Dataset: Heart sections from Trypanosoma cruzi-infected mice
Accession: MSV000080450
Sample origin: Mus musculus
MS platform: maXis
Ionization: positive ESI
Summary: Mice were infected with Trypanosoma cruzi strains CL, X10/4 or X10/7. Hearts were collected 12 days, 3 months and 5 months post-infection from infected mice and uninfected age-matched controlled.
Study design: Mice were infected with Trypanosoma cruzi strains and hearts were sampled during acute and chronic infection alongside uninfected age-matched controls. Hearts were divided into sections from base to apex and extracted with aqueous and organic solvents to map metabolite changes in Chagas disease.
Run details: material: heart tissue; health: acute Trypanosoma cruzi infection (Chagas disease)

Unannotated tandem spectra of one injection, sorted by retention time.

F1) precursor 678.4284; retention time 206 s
81.037|2
86.099|23
87.104|2
104.110|3
125.002|24
184.076|100
185.079|4
676.417|2
678.432|3

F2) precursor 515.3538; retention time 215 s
78.039|36
79.058|27
83.089|27
97.104|27
102.041|100
121.105|35
132.050|41
135.121|24
149.077|60
184.079|22
184.098|40
237.222|47
261.131|25
266.250|47
308.262|63
385.287|66
386.294|36
497.342|64

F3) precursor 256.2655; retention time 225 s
74.941|2
88.079|15
93.075|3
97.064|3
102.093|17
105.072|3
118.959|3
119.087|4
122.087|3
123.120|5
135.969|7
138.844|5
138.974|3
147.055|3
161.138|3
166.989|4
242.110|3
256.267|100

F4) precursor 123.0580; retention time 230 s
78.036|7
80.052|62
96.045|28
106.066|9
123.059|100

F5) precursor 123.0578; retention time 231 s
78.037|9
80.053|100
81.055|7
96.046|19
123.057|94

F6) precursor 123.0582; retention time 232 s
80.053|100
96.047|54
97.524|5
123.059|82

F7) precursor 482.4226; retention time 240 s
81.071|3
83.087|3
85.031|100
95.084|2
109.104|3
125.003|4
144.105|8
184.078|3
225.044|2
480.403|16
482.422|24

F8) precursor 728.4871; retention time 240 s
86.099|25
104.110|2
125.003|16
184.076|100
185.079|7
728.485|5

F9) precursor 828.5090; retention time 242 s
86.099|18
125.002|15
184.076|100
185.078|5

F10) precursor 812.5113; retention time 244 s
86.099|18
125.003|14
184.076|100
185.078|6

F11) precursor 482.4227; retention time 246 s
81.074|3
83.088|3
84.084|2
85.032|100
86.034|6
144.105|3
423.352|2
482.425|33

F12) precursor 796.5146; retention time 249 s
79.056|3
81.073|4
86.099|21
91.057|4
93.073|3
95.088|2
105.071|3
117.073|2
119.089|3
125.002|17
184.076|100
185.079|7
653.551|6
654.553|3
655.565|2
796.505|3

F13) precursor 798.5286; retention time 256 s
81.072|2
86.099|20
91.057|2
104.110|2
105.071|2
125.002|15
184.076|100
185.079|5
653.551|3
654.551|3

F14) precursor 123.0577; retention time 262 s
80.054|44
81.059|9
84.044|8
123.059|100

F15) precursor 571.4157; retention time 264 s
78.041|7
81.074|9
83.088|8
86.099|37
87.103|6
98.986|5
102.040|14
104.110|11
125.003|36
132.052|7
149.077|13
184.076|100
185.078|9
322.312|7
364.323|9
441.357|18
553.408|15
554.405|5

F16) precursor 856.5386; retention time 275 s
86.099|21
91.057|2
125.003|13
184.076|100
185.078|5
341.306|3

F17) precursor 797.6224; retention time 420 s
79.057|16
81.072|12
85.104|7
86.099|19
91.057|21
93.072|13
95.088|14
105.073|11
109.104|6
119.088|9
125.002|15
131.088|10
184.076|100
652.540|21
653.548|55
654.553|21
655.560|6
794.567|9

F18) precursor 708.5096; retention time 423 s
147.118|28
184.075|32
251.049|46
307.115|13
327.079|94
383.140|46
384.147|28
439.204|88
440.208|33
495.267|100
496.270|25
551.325|52
552.330|28
607.392|32
608.404|15
663.450|36
664.459|16
708.518|15

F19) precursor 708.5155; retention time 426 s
147.120|11
184.080|8
251.051|25
327.078|47
328.081|11
383.141|48
384.138|9
439.202|90
440.208|15
495.266|100
496.270|29
497.276|8
551.333|37
552.329|12
607.395|30
608.390|12
663.460|18
664.452|10

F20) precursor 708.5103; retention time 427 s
91.057|10
184.074|18
251.047|24
307.109|10
327.084|62
328.085|11
383.143|63
439.205|77
440.207|13
495.268|100
496.280|17
551.328|45
552.333|15
607.387|34
608.392|19
663.455|20
664.460|13
708.513|19

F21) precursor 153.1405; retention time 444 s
96.083|8
110.076|19
125.108|8
137.093|8
153.142|100

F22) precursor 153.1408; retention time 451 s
95.092|14
96.086|27
125.112|25
153.139|100

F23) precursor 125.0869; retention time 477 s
83.064|100
84.055|57

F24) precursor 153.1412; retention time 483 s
83.052|4
110.073|10
153.140|100

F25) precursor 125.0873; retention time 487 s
80.052|100
83.064|76
84.046|28
84.057|36
125.086|88

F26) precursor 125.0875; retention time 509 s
79.057|10
83.063|100
84.058|11
97.040|29
107.063|9
125.088|48

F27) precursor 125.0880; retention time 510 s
82.069|21
83.063|78
84.046|19
84.059|17
85.053|19
107.064|36
125.084|100

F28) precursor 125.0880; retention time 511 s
82.068|13
83.000|13
83.063|87
84.066|45
107.064|17
109.083|27
125.088|100

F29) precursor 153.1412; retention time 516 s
95.052|6
96.086|11
98.085|3
124.105|2
125.108|6
140.959|6
153.142|100

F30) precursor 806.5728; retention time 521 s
81.072|3
86.099|24
87.102|2
93.071|3
125.002|19
146.984|4
184.076|100
185.079|7
385.276|2
665.545|2

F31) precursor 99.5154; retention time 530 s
88.007|13
97.014|100

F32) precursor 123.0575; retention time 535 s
80.052|60
80.934|14
101.947|10
107.049|10
107.066|15
108.961|12
116.971|26
123.059|100

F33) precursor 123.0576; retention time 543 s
78.036|8
80.053|100
83.062|3
96.048|25
105.047|6
116.974|7
123.058|60

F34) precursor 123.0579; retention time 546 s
80.052|65
83.063|4
89.953|4
96.045|21
105.049|8
123.058|100

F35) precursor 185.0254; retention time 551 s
74.957|12
79.059|15
84.962|100
88.956|16
93.031|13
99.972|13
102.972|31
116.975|82
117.982|22
119.961|13
120.984|25
124.087|13
131.006|12
132.970|13
135.006|15
140.003|14
147.001|13
180.023|13

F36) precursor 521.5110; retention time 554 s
84.084|18
147.004|18
187.949|17
188.942|15
228.929|20
229.961|15
242.957|15
243.942|20
245.941|45
247.934|100
250.913|16
258.985|15
299.922|17
388.009|15
433.938|21
434.104|14
444.269|17
507.497|37

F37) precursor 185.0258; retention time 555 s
74.954|12
84.962|81
100.933|14
101.950|39
110.979|18
115.990|18
116.975|100
117.981|28
118.970|25
123.014|14
131.980|16
137.971|13
143.061|15
143.999|14
155.978|22
161.971|15
178.997|13
179.020|12

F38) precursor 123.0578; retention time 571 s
78.039|10
80.053|59
84.018|5
95.051|3
96.046|14
98.953|4
106.029|3
123.058|100

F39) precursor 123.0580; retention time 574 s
78.037|3
80.052|46
81.055|3
83.064|4
95.062|2
96.049|11
99.950|2
101.003|3
106.028|5
123.058|100

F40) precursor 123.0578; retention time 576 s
78.037|7
80.052|79
96.047|36
105.044|3
123.058|100

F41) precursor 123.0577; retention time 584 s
78.036|3
80.052|76
82.008|3
88.023|4
96.027|3
96.049|23
105.045|3
106.032|6
117.004|4
123.059|100

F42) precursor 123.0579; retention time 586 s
78.040|3
79.042|3
80.052|59
96.045|11
106.031|6
108.058|2
123.058|100

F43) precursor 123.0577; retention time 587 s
78.036|8
79.042|3
80.053|82
81.056|4
96.049|29
123.057|100

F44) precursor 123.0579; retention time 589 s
78.035|9
79.037|9
80.052|100
81.052|3
96.049|12
106.028|5
123.057|96

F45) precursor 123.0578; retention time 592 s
78.041|3
80.053|52
80.096|2
96.046|14
97.051|5
105.047|4
106.031|3
123.059|100

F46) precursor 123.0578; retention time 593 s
78.037|12
80.052|75
96.041|10
123.057|100

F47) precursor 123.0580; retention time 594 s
78.038|5
80.052|92
96.045|4
106.032|5
123.058|100

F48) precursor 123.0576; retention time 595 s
78.038|10
80.052|67
95.068|4
96.047|17
123.058|100

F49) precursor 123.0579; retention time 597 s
78.035|7
80.052|77
96.047|25
104.013|4
123.058|100

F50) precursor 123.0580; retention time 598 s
78.038|15
80.052|37
96.050|3
97.058|4
106.029|1
123.058|100

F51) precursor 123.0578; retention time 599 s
78.038|2
79.043|7
80.053|67
83.062|3
96.047|6
106.030|7
123.058|100

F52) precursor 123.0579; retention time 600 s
78.036|5
80.053|52
81.056|4
95.049|2
96.049|22
106.029|1
118.998|3
123.058|100

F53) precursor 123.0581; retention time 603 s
78.031|3
80.052|98
96.046|26
106.039|6
123.059|100

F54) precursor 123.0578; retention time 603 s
78.038|12
80.052|100
81.058|3
83.063|5
95.087|2
96.048|10
106.033|6
123.058|93

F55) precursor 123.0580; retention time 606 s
78.038|22
79.057|3
80.052|49
95.089|4
96.052|4
108.997|4
116.965|4
123.058|100

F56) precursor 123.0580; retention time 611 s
78.038|14
80.004|3
80.051|69
96.048|4
123.057|100

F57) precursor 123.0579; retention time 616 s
78.038|7
80.053|48
85.058|1
96.047|17
123.058|100

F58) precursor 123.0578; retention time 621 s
80.053|39
96.046|18
108.057|5
123.059|100

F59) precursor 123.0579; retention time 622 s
78.037|3
80.052|43
81.056|3
83.063|2
95.060|3
96.045|23
99.001|3
103.058|2
106.031|2
123.058|100

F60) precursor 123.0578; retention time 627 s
80.052|60
91.961|4
96.046|17
99.006|4
123.057|100

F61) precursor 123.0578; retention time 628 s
77.039|3
78.037|10
80.052|100
81.035|3
96.046|15
101.003|4
105.047|6
106.029|5
123.057|96

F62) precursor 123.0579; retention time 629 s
78.035|6
79.055|2
80.052|77
84.961|5
96.049|24
104.982|5
105.037|8
106.035|6
123.058|100
